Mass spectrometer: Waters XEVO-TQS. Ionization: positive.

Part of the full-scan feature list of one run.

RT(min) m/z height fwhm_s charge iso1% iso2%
6.13 343.903 7.2e6 8 - - -
6.13 344.095 7.2e6 8 - - -
6.13 344.159 6.9e6 20 - - -
6.13 252.083 6.2e6 35 - - -
6.13 344.031 6.2e6 12 - - -
6.13 362.535 5.8e6 14 - - -
6.13 56.063 5.4e6 33 - - -
6.13 73.547 5.0e6 31 - - -
6.13 338.013 4.8e6 14 - - -
6.13 343.647 3.9e6 8 - - -
6.17 342.559 1.6e7 12 - - -
6.17 345.120 1.6e7 8 - - -
6.17 345.056 1.4e7 10 - - -
6.17 360.422 1.3e7 31 - - -
6.17 359.974 1.1e7 18 - - -
6.17 321.301 9.4e6 20 - - -
6.17 361.447 8.6e6 27 - - -
6.17 73.739 7.3e6 67 - - -
6.17 361.511 7.2e6 33 - - -
6.17 363.048 6.3e6 16 - - -
6.17 344.415 5.8e6 22 - - -
6.17 362.791 5.3e6 29 - - -
6.20 116.070 5.1e7 6 - - -
6.20 115.942 5.1e7 6 - - -
6.20 116.135 5.0e7 6 - - -
6.20 116.263 4.8e7 6 - - -
6.20 116.006 4.8e7 6 - - -
6.20 116.199 4.7e7 6 - - -
6.20 115.878 4.4e7 6 - - -
6.20 115.814 4.2e7 6 - - -
6.20 115.750 4.0e7 6 - - -
6.20 116.327 3.6e7 6 - - -
6.20 115.622 3.2e7 6 - - -
6.20 281.090 2.5e7 6 - - -
6.24 326.807 7.3e7 16 - - -
6.24 327.000 7.0e7 16 - - -
6.24 327.128 6.8e7 16 - - -
6.24 327.064 6.8e7 18 - - -
6.24 326.743 6.8e7 16 - - -
6.24 326.679 6.6e7 16 - - -
6.24 327.192 6.5e7 16 - - -
6.24 326.871 6.4e7 18 - - -
6.24 326.936 6.2e7 18 - - -
6.24 326.551 5.9e7 14 - - -
6.24 326.615 5.7e7 16 - - -
6.24 327.256 5.2e7 18 - - -
6.24 329.048 4.6e7 16 - - -
6.24 329.113 4.5e7 16 - - -
6.24 328.856 4.4e7 16 - - -
6.24 328.984 4.3e7 16 - - -
6.24 328.792 4.3e7 16 - - -
6.24 326.487 4.2e7 16 - - -
6.24 328.920 4.1e7 16 - - -
6.24 327.320 4.1e7 18 - - -
6.24 328.728 3.9e7 18 - - -
6.24 329.177 3.9e7 16 - - -
6.24 328.664 3.6e7 16 - - -
6.24 329.241 3.6e7 16 - - -
6.24 328.600 3.2e7 16 - - -
6.24 327.384 3.1e7 18 - - -
6.24 329.305 2.8e7 16 - - -
6.24 328.536 2.8e7 16 - - -
6.24 329.369 2.1e7 16 - - -
6.24 327.448 2.0e7 18 - - -
6.27 657.554 1.0e8 8 - - -
6.27 613.573 9.9e7 6 - - -
6.27 611.780 9.4e7 8 - - -
6.27 657.618 8.0e7 8 - - -
6.27 480.343 7.6e7 12 - - -
6.27 657.811 4.9e7 12 - - -
6.27 356.965 2.7e7 12 - - -
6.27 356.901 2.6e7 12 - - -
6.27 623.240 2.6e7 16 - - -
6.27 357.093 2.4e7 12 - - -
6.27 623.176 2.2e7 16 - - -
6.30 657.490 1.1e8 8 - - -
6.30 425.153 1.1e8 8 - - -
6.30 492.251 1.1e8 8 - - -
6.30 579.641 1.1e8 6 - - -
6.30 833.926 1.1e8 8 - - -
6.30 699.807 1.1e8 8 - - -
6.30 579.577 1.0e8 6 - - -
6.30 448.138 1.0e8 8 - - -
6.30 558.066 1.0e8 6 - - -
6.30 446.730 1.0e8 8 - - -
6.30 579.321 1.0e8 6 - - -
6.30 534.826 1.0e8 6 - - -
6.30 558.002 9.9e7 6 - - -
6.30 701.792 9.9e7 12 - - -
6.30 579.257 9.9e7 6 - - -
6.30 556.914 9.7e7 6 - - -
6.30 556.978 9.6e7 6 - - -
6.30 470.227 9.5e7 8 - - -
6.30 743.788 8.8e7 8 - - -
6.30 558.130 8.5e7 6 - - -
6.30 424.769 8.4e7 14 - - -
6.30 579.770 8.3e7 6 - - -
6.30 492.315 8.2e7 8 - - -
6.30 492.379 7.5e7 6 - - -
6.30 579.898 7.3e7 6 - - -
